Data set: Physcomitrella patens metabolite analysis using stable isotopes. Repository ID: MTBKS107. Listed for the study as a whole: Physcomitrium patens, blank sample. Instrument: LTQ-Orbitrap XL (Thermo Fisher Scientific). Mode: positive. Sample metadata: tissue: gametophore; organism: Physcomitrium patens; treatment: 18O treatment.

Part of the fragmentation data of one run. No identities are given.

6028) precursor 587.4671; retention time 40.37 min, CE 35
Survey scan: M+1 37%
m/z;RA
309.324;4
311.222;4
315.281;4
317.381;3
329.315;4
333.393;4
335.300;5
337.306;5
397.422;4
449.410;4
461.401;6
463.359;3
475.439;11
477.457;10
489.455;13
495.410;34
503.453;8
513.546;12
517.302;5
531.352;5
551.480;5
569.517;100

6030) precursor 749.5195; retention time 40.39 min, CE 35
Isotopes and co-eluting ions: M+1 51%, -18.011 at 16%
m/z;RA
326.824;6
433.394;7
453.130;10
461.498;9
485.449;7
517.580;7
552.369;7
561.417;7
587.383;100
591.483;8
611.459;10
646.634;9
649.798;7
653.426;11
677.426;14
687.704;7
695.393;56
696.189;7
713.338;45
730.458;23
731.216;61
731.979;11

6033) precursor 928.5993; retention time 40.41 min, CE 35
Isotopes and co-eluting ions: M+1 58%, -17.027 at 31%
m/z;RA
335.202;10
403.378;4
445.438;3
495.406;8
507.156;3
508.971;3
550.302;6
569.386;19
587.393;100
593.249;3
609.586;5
765.551;4
783.275;8
790.169;6
824.018;4
829.428;4
847.681;6
854.950;6
874.955;4
906.300;7
907.322;5
908.224;4

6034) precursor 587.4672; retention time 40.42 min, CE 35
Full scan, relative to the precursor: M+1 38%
m/z;RA
269.338;3
289.354;3
309.256;4
311.213;6
335.326;5
337.340;4
393.315;3
397.236;3
429.368;3
449.415;3
461.314;4
463.416;5
475.298;7
477.570;11
489.402;12
495.423;36
503.459;10
513.528;16
517.444;6
531.547;5
551.231;6
569.465;100

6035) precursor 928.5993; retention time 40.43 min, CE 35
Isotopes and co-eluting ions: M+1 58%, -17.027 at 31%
m/z;RA
337.333;7
443.028;2
460.261;3
463.373;6
480.435;5
495.400;2
569.583;19
570.598;7
587.426;100
588.490;24
642.982;2
724.560;3
731.191;4
748.872;2
767.698;2
771.787;3
864.533;3
884.390;2
905.966;3
910.677;4

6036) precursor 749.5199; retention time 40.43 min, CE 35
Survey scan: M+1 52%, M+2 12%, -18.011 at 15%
m/z;RA
294.995;11
323.036;12
343.302;13
379.158;10
405.207;14
479.330;23
559.888;15
585.381;17
587.413;100
590.591;11
599.863;13
658.976;16
668.102;10
677.704;13
681.102;17
683.438;10
695.527;33
703.134;14
713.395;34
730.134;11
731.475;91
740.386;24

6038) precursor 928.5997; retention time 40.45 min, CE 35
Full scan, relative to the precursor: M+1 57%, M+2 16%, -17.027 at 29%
m/z;RA
335.363;3
337.239;2
495.404;2
569.424;17
587.423;100
731.265;7

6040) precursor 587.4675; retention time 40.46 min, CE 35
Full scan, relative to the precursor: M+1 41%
m/z;RA
307.304;3
309.316;5
311.334;3
335.365;5
337.373;4
371.270;3
397.477;4
415.389;5
447.353;3
449.276;3
461.365;5
463.433;3
475.502;7
477.474;14
489.456;13
495.396;34
503.474;12
513.491;18
517.481;6
531.400;4
551.477;7
569.482;100

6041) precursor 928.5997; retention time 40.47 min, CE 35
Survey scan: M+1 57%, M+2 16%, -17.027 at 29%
m/z;RA
307.295;2
365.169;3
444.085;3
475.378;3
488.185;4
496.277;3
503.481;4
518.452;3
569.599;13
587.510;100
588.639;12
731.358;19
767.437;6
772.258;6
773.423;2
887.825;3
911.656;2

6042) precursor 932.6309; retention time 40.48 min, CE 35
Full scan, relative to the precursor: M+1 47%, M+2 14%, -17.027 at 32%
m/z;RA
335.320;7
375.291;3
399.240;5
405.374;4
409.256;3
423.454;4
491.397;4
493.302;7
519.431;4
573.539;12
589.774;4
591.473;4
653.454;98
655.363;100
681.397;68
683.385;77
737.422;4
771.424;16
851.646;6
886.543;4
913.424;5
914.821;6

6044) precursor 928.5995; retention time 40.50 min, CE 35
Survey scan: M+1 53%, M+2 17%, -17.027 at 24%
m/z;RA
335.320;2
337.371;3
569.550;14
587.389;100
731.406;6

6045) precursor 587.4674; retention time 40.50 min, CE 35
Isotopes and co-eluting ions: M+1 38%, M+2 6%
m/z;RA
309.343;4
311.275;4
335.321;5
337.349;5
339.375;3
383.337;3
397.302;5
415.401;3
419.210;3
449.376;5
461.288;7
463.343;4
475.372;12
477.404;13
489.378;16
495.411;36
503.440;9
513.467;16
517.356;4
531.368;6
551.470;4
569.440;100
